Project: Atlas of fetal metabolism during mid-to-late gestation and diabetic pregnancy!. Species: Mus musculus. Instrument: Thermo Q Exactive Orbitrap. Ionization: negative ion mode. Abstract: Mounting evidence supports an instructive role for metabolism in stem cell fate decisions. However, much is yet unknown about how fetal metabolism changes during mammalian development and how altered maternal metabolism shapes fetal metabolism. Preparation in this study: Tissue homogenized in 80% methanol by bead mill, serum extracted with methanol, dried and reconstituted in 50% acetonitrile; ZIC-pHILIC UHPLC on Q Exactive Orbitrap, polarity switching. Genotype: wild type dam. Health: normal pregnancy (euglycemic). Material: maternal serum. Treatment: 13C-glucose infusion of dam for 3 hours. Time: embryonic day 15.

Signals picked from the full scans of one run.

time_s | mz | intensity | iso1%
722 | 145.0789 | 6.7e4 | -
722 | 191.0274 | 4.5e4 | -
722 | 223.0867 | 3.8e4 | -
722 | 195.9043 | 3.3e4 | -
722 | 287.0285 | 2.2e4 | -
722 | 145.0722 | 2.2e4 | -
722 | 191.0299 | 1.7e4 | -
722 | 185.1169 | 1.5e4 | -
722 | 145.0604 | 1.4e4 | -
722 | 374.1326 | 1.4e4 | -
722 | 293.0781 | 1.3e4 | -
722 | 426.0105 | 1.2e4 | -
722 | 382.0910 | 1.1e4 | -
722 | 546.9648 | 1.1e4 | -
722 | 277.9230 | 1.1e4 | -
722 | 193.0544 | 1.0e4 | -
726 | 182.9558 | 9.9e4 | -
726 | 291.0542 | 8.1e4 | -
726 | 278.9195 | 4.6e4 | -
726 | 466.9989 | 2.6e4 | -
726 | 389.0223 | 2.2e4 | -
726 | 260.9090 | 2.1e4 | -
726 | 301.0641 | 1.3e4 | -
726 | 448.9880 | 1.2e4 | -
726 | 379.0411 | 1.2e4 | -
732 | 320.0611 | 4.1e4 | -
732 | 185.0268 | 3.9e4 | -
732 | 145.0514 | 2.0e4 | -
732 | 302.9270 | 1.9e4 | -
732 | 272.9914 | 1.6e4 | -
732 | 192.0922 | 1.4e4 | -
732 | 278.9275 | 1.3e4 | -
732 | 316.8887 | 1.2e4 | -
732 | 296.9986 | 1.2e4 | -
736 | 138.9860 | 4.3e4 | -
736 | 191.0895 | 4.1e4 | -
736 | 182.9420 | 2.1e4 | -
736 | 187.0961 | 1.1e4 | -
739 | 363.1725 | 6.6e4 | 17
739 | 293.0528 | 3.0e4 | -
739 | 447.1544 | 2.2e4 | -
739 | 461.1497 | 2.2e4 | -
739 | 439.1673 | 1.9e4 | -
739 | 475.0122 | 1.3e4 | -
742 | 341.1904 | 2.5e5 | 14
742 | 173.0420 | 6.2e4 | -
742 | 156.0763 | 6.2e4 | -
742 | 667.4310 | 5.0e4 | -
742 | 362.1466 | 4.6e4 | -
742 | 319.2086 | 3.5e4 | -
742 | 182.9954 | 3.5e4 | -
742 | 493.3194 | 3.0e4 | -
742 | 377.0358 | 2.6e4 | -
742 | 387.1120 | 2.4e4 | -
742 | 357.1643 | 2.1e4 | -
742 | 182.9814 | 2.1e4 | -
742 | 537.2829 | 1.9e4 | -
742 | 391.0391 | 1.3e4 | -
742 | 619.1284 | 1.1e4 | -
746 | 521.3254 | 2.6e5 | 30
746 | 271.0804 | 1.9e5 | 7
746 | 293.0622 | 1.6e5 | 9
746 | 391.1786 | 1.3e5 | 15
746 | 178.0584 | 1.1e5 | -
746 | 174.1005 | 1.1e5 | -
746 | 384.1908 | 1.0e5 | 16
746 | 257.0857 | 1.0e5 | 15
746 | 279.0676 | 9.4e4 | -
746 | 543.3073 | 8.9e4 | 26
746 | 445.1918 | 8.3e4 | -
746 | 373.0644 | 7.7e4 | 15
746 | 451.0415 | 5.4e4 | 20
746 | 565.2890 | 5.3e4 | -
746 | 467.1734 | 5.1e4 | -
746 | 695.4374 | 4.5e4 | -
746 | 355.0540 | 4.4e4 | -
746 | 385.1706 | 4.2e4 | -
746 | 619.3028 | 3.2e4 | -
746 | 489.1553 | 2.8e4 | -
746 | 558.3016 | 2.5e4 | -
746 | 475.1603 | 2.4e4 | -
746 | 176.1133 | 2.0e4 | -
746 | 251.0931 | 2.0e4 | -
746 | 372.0680 | 2.0e4 | -
746 | 453.0301 | 1.8e4 | -
746 | 641.2843 | 1.7e4 | -
746 | 435.1678 | 1.4e4 | -
746 | 405.1667 | 1.4e4 | -
746 | 569.1576 | 1.2e4 | -
746 | 196.0820 | 1.2e4 | -
746 | 192.9101 | 1.2e4 | -
746 | 409.0934 | 1.1e4 | -
746 | 321.0838 | 1.1e4 | -
746 | 193.0704 | 1.0e4 | -
746 | 155.0699 | 1.0e4 | -
749 | 235.0777 | 1.5e5 | 8
749 | 173.1282 | 6.5e4 | -
749 | 211.0589 | 6.4e4 | -
749 | 251.0518 | 2.4e4 | -
749 | 407.1517 | 2.0e4 | -
749 | 273.0600 | 1.8e4 | -
749 | 580.2832 | 1.6e4 | -
749 | 309.0358 | 1.5e4 | -
749 | 450.0450 | 1.4e4 | -
749 | 137.9896 | 1.1e4 | -
749 | 473.0229 | 1.1e4 | -
752 | 184.9676 | 6.2e4 | -
752 | 173.0798 | 5.0e4 | -
752 | 455.0127 | 3.0e4 | -
752 | 295.0415 | 2.6e4 | -
752 | 104.9985 | 1.9e4 | -
752 | 485.0240 | 1.9e4 | -
752 | 395.0459 | 1.9e4 | -
752 | 354.0574 | 1.5e4 | -
752 | 317.0232 | 1.5e4 | -
752 | 407.0472 | 1.4e4 | -
752 | 417.0283 | 1.3e4 | -
752 | 371.0390 | 1.2e4 | -
752 | 329.0702 | 1.2e4 | -
752 | 105.0177 | 1.1e4 | -
756 | 194.9045 | 2.2e5 | -
756 | 301.0495 | 6.6e4 | -
756 | 476.9945 | 1.5e4 | -
756 | 156.0652 | 1.5e4 | -
756 | 337.0259 | 1.4e4 | -
759 | 182.9948 | 3.0e4 | -
759 | 272.8822 | 2.7e4 | -
759 | 242.9602 | 2.4e4 | -
762 | 183.0290 | 1.0e5 | -
762 | 164.9824 | 3.7e4 | -
762 | 173.1260 | 3.7e4 | -
762 | 221.9348 | 1.4e4 | -
766 | 383.2122 | 4.5e4 | -
766 | 317.8727 | 2.5e4 | -
766 | 163.9860 | 1.7e4 | -
766 | 241.9640 | 1.2e4 | -
766 | 341.0419 | 1.0e4 | -
769 | 209.1006 | 1.4e5 | -
769 | 182.9545 | 9.7e4 | -
769 | 361.2304 | 3.6e4 | -
769 | 249.0934 | 2.8e4 | -
769 | 293.0832 | 2.2e4 | -
769 | 112.9483 | 1.6e4 | -
769 | 355.2061 | 1.6e4 | -
769 | 405.1940 | 1.6e4 | -
769 | 398.2065 | 1.4e4 | -
769 | 192.0741 | 1.4e4 | -
769 | 170.0916 | 1.0e4 | -
773 | 114.9314 | 1.3e5 | -
773 | 94.9914 | 1.3e5 | -
773 | 182.9873 | 1.0e5 | -
773 | 134.9176 | 6.1e4 | -
773 | 307.0781 | 2.8e4 | -
773 | 174.9102 | 2.7e4 | -
773 | 285.0959 | 2.5e4 | -
773 | 113.9351 | 2.2e4 | -
773 | 94.9687 | 2.1e4 | -
773 | 111.9279 | 2.0e4 | -
773 | 309.0292 | 2.0e4 | -
773 | 315.0649 | 1.6e4 | -
773 | 240.8823 | 1.1e4 | -
773 | 196.9744 | 1.1e4 | -
776 | 286.9015 | 1.8e4 | -
776 | 379.9074 | 1.2e4 | -
776 | 225.0746 | 1.1e4 | -
776 | 329.0595 | 1.0e4 | -
779 | 198.9529 | 1.9e5 | -
779 | 197.9564 | 5.2e4 | -
779 | 184.9520 | 3.0e4 | -
779 | 249.1486 | 2.0e4 | -
779 | 337.8972 | 1.9e4 | -
779 | 186.9640 | 1.8e4 | -
779 | 190.9493 | 1.6e4 | -
779 | 200.9496 | 1.3e4 | -
783 | 260.9282 | 3.0e4 | -
783 | 264.9425 | 1.6e4 | -
783 | 440.8704 | 1.3e4 | -
786 | 258.9200 | 1.5e5 | -
786 | 220.9350 | 1.0e5 | -
786 | 297.9161 | 4.1e4 | -
786 | 275.9342 | 3.8e4 | -
786 | 160.9681 | 2.7e4 | -
786 | 380.9042 | 2.3e4 | -
786 | 360.8676 | 1.7e4 | -
786 | 338.8853 | 1.5e4 | -
786 | 410.0403 | 1.1e4 | -
790 | 199.9525 | 2.3e4 | -
793 | 254.9807 | 1.0e5 | -
793 | 288.9862 | 1.5e4 | -
793 | 378.8782 | 1.4e4 | -
793 | 402.8856 | 1.3e4 | -
793 | 278.9276 | 1.2e4 | -
793 | 216.9637 | 1.1e4 | -
793 | 301.9304 | 1.0e4 | -
797 | 298.9124 | 1.4e5 | 20
797 | 276.9308 | 1.2e5 | -
797 | 358.8789 | 3.4e4 | -
797 | 260.9168 | 1.5e4 | -
797 | 259.9312 | 1.1e4 | -
800 | 257.9237 | 4.1e4 | -
800 | 280.9020 | 3.6e4 | -
800 | 219.9387 | 2.8e4 | -
800 | 277.9303 | 2.1e4 | -
800 | 319.8978 | 1.8e4 | -
800 | 236.9092 | 1.2e4 | -
800 | 470.0069 | 1.1e4 | -
804 | 94.9915 | 1.8e5 | -
804 | 360.8868 | 2.5e4 | -
804 | 380.8605 | 1.1e4 | -
804 | 178.9019 | 1.1e4 | -
807 | 183.0261 | 6.1e4 | -
807 | 259.9196 | 2.5e4 | -
807 | 398.8710 | 2.1e4 | -
807 | 286.0122 | 2.1e4 | -
807 | 491.9887 | 1.1e4 | -
811 | 320.8946 | 6.3e4 | 18
811 | 400.8593 | 1.2e4 | -
811 | 213.1847 | 1.0e4 | -
811 | 376.8892 | 1.0e4 | -
814 | 184.9884 | 4.0e4 | -
814 | 184.9344 | 3.0e4 | -
814 | 335.9007 | 2.4e4 | -
814 | 300.9019 | 1.8e4 | -
814 | 135.9435 | 1.5e4 | -
818 | 336.8971 | 7.9e4 | -
818 | 342.8638 | 1.5e4 | -
818 | 276.8465 | 1.5e4 | -
818 | 428.9586 | 1.2e4 | -
818 | 298.8280 | 1.1e4 | -
821 | 260.8727 | 1.9e5 | -
821 | 398.8227 | 1.2e5 | -
821 | 118.9406 | 6.2e4 | -
821 | 282.8545 | 4.5e4 | -
821 | 136.9606 | 3.6e4 | -
821 | 420.8047 | 3.5e4 | -
821 | 182.9959 | 3.2e4 | -
821 | 358.8486 | 2.4e4 | -
821 | 198.9075 | 2.4e4 | -
821 | 311.1676 | 2.3e4 | -
821 | 378.8415 | 2.2e4 | -
821 | 358.8369 | 2.1e4 | -
821 | 322.8468 | 1.8e4 | -
821 | 442.7864 | 1.6e4 | -
821 | 471.9594 | 1.6e4 | -
821 | 400.8244 | 1.4e4 | -
821 | 191.0482 | 1.4e4 | -
821 | 237.0904 | 1.2e4 | -
821 | 184.9264 | 1.2e4 | -
821 | 184.9935 | 1.1e4 | -
821 | 357.8825 | 1.0e4 | -
825 | 182.8979 | 1.2e5 | -
825 | 252.9233 | 4.1e4 | -
825 | 380.8312 | 1.9e4 | -
825 | 240.8949 | 1.2e4 | -
825 | 414.8738 | 1.2e4 | -
825 | 330.9002 | 1.1e4 | -
828 | 182.9266 | 1.4e4 | -
832 | 340.8385 | 1.7e5 | -
832 | 158.9238 | 1.1e5 | -
832 | 362.8206 | 5.3e4 | -
832 | 438.8150 | 1.9e4 | -
832 | 384.8024 | 1.8e4 | -
832 | 356.8127 | 1.6e4 | -
832 | 320.8609 | 1.6e4 | -
832 | 486.9432 | 1.5e4 | -
832 | 551.9256 | 1.4e4 | -
832 | 234.9125 | 1.2e4 | -
832 | 460.7977 | 1.0e4 | -
835 | 180.9508 | 1.8e4 | -
839 | 357.0257 | 1.5e4 | -
842 | 94.9689 | 2.1e4 | -
842 | 121.0643 | 1.4e4 | -
842 | 166.0295 | 1.1e4 | -
842 | 226.1073 | 1.0e4 | -
846 | 182.9872 | 9.2e4 | -
846 | 196.9275 | 2.9e4 | -
846 | 174.9164 | 1.8e4 | -
846 | 221.1811 | 1.4e4 | -
846 | 167.0523 | 1.0e4 | -
846 | 478.7889 | 1.0e4 | -
849 | 168.0486 | 4.4e4 | -
853 | 183.0003 | 1.4e4 | -
853 | 215.0462 | 1.3e4 | -
853 | 432.8968 | 1.1e4 | -
856 | 411.0881 | 2.1e4 | -
856 | 198.9656 | 1.2e4 | -
860 | 167.0561 | 5.6e4 | -
863 | 94.9915 | 3.2e5 | -
863 | 120.0109 | 2.9e4 | -
863 | 343.0621 | 2.0e4 | -
863 | 208.9335 | 1.2e4 | -
867 | 174.9532 | 5.0e4 | -
867 | 484.8776 | 1.6e4 | -
870 | 408.8884 | 2.1e4 | -
870 | 94.9759 | 1.3e4 | -
870 | 510.8739 | 1.3e4 | -
874 | 184.8938 | 3.7e4 | -
874 | 407.9002 | 3.2e4 | -
874 | 236.9204 | 2.2e4 | -
874 | 94.9546 | 2.2e4 | -
874 | 312.9024 | 1.8e4 | -
874 | 372.9134 | 1.4e4 | -
874 | 79.9554 | 1.2e4 | -
874 | 266.0096 | 1.2e4 | -
874 | 234.9250 | 1.1e4 | -
878 | 94.9914 | 3.6e5 | -
878 | 182.9870 | 8.9e4 | -
878 | 310.9010 | 1.6e4 | -
878 | 293.9768 | 1.4e4 | -
878 | 297.1518 | 1.1e4 | -
878 | 412.8608 | 1.1e4 | -
881 | 182.9351 | 1.3e5 | -
881 | 250.0357 | 8.9e4 | -
881 | 184.9318 | 4.0e4 | -
881 | 94.9690 | 2.3e4 | -
881 | 496.8349 | 1.3e4 | -
881 | 525.9709 | 1.1e4 | -
885 | 182.9560 | 9.5e4 | -
885 | 234.9313 | 1.9e4 | -
885 | 233.9231 | 1.4e4 | -
885 | 156.9473 | 1.2e4 | -
885 | 276.9429 | 1.1e4 | -
888 | 328.9238 | 2.7e5 | -
888 | 325.1830 | 2.0e4 | -
888 | 388.8903 | 1.8e4 | -
888 | 95.0038 | 1.7e4 | -
888 | 330.9122 | 1.6e4 | -
888 | 258.9024 | 1.4e4 | -
888 | 274.9053 | 1.1e4 | -
888 | 174.9607 | 1.0e4 | -
891 | 232.9235 | 7.8e4 | -
891 | 392.8619 | 7.3e4 | 23
891 | 194.9387 | 5.0e4 | -
891 | 235.9524 | 3.5e4 | -
891 | 354.9026 | 1.6e4 | -
891 | 155.9454 | 1.2e4 | -
895 | 406.9008 | 1.6e5 | -
895 | 332.8950 | 6.7e4 | -
895 | 184.9890 | 3.7e4 | -
895 | 430.8718 | 2.6e4 | -
895 | 330.9206 | 2.5e4 | -
895 | 408.8994 | 1.7e4 | -
895 | 214.9383 | 1.5e4 | -
895 | 232.9357 | 1.5e4 | -
895 | 430.8173 | 1.2e4 | -
898 | 206.0455 | 1.1e5 | -
898 | 154.9458 | 8.9e4 | -
898 | 416.8313 | 2.5e4 | -
898 | 156.9535 | 2.5e4 | -
898 | 264.1595 | 1.1e4 | -
898 | 102.0262 | 1.1e4 | -
902 | 250.9467 | 3.1e5 | -
902 | 173.9561 | 7.2e4 | -
902 | 329.9232 | 4.0e4 | -
902 | 330.8584 | 1.8e4 | -
902 | 316.8813 | 1.5e4 | -
902 | 492.8614 | 1.2e4 | -
902 | 292.9153 | 1.1e4 | -
902 | 172.9274 | 1.0e4 | -
905 | 414.8435 | 6.4e4 | -
905 | 252.9435 | 2.3e4 | -
905 | 436.8681 | 1.3e4 | -
905 | 307.9939 | 1.3e4 | -
905 | 456.8246 | 1.2e4 | -
905 | 173.9686 | 1.2e4 | -
905 | 514.7998 | 1.2e4 | -
905 | 352.8404 | 1.0e4 | -
909 | 170.9955 | 6.2e4 | -
909 | 251.9462 | 3.2e4 | -
909 | 94.9891 | 2.3e4 | -
909 | 184.9298 | 2.3e4 | -
909 | 139.0055 | 1.2e4 | -
909 | 184.9261 | 1.1e4 | -
912 | 172.9688 | 2.3e5 | -
912 | 314.8848 | 1.7e5 | -
912 | 154.9582 | 5.7e4 | -
912 | 436.8250 | 2.7e4 | -
912 | 352.8946 | 2.2e4 | -
912 | 270.8922 | 1.9e4 | -
912 | 232.9484 | 1.4e4 | -
912 | 166.0764 | 1.1e4 | -
916 | 370.8507 | 2.2e4 | -
916 | 184.8912 | 2.2e4 | -
916 | 154.9707 | 1.9e4 | -
919 | 182.9868 | 8.1e4 | -
919 | 182.8951 | 7.3e4 | -
919 | 95.0035 | 2.3e4 | -
919 | 276.9249 | 1.2e4 | -
923 | 185.0269 | 3.7e4 | -
923 | 498.8249 | 2.7e4 | -
923 | 94.9693 | 1.8e4 | -
923 | 198.9482 | 1.5e4 | -
923 | 183.0002 | 1.3e4 | -
923 | 210.9249 | 1.2e4 | -
923 | 447.9943 | 1.1e4 | -
926 | 254.9181 | 2.1e5 | -
926 | 182.9812 | 2.9e4 | -
926 | 255.9176 | 2.4e4 | -
926 | 420.8509 | 2.1e4 | -
926 | 316.0436 | 1.9e4 | -
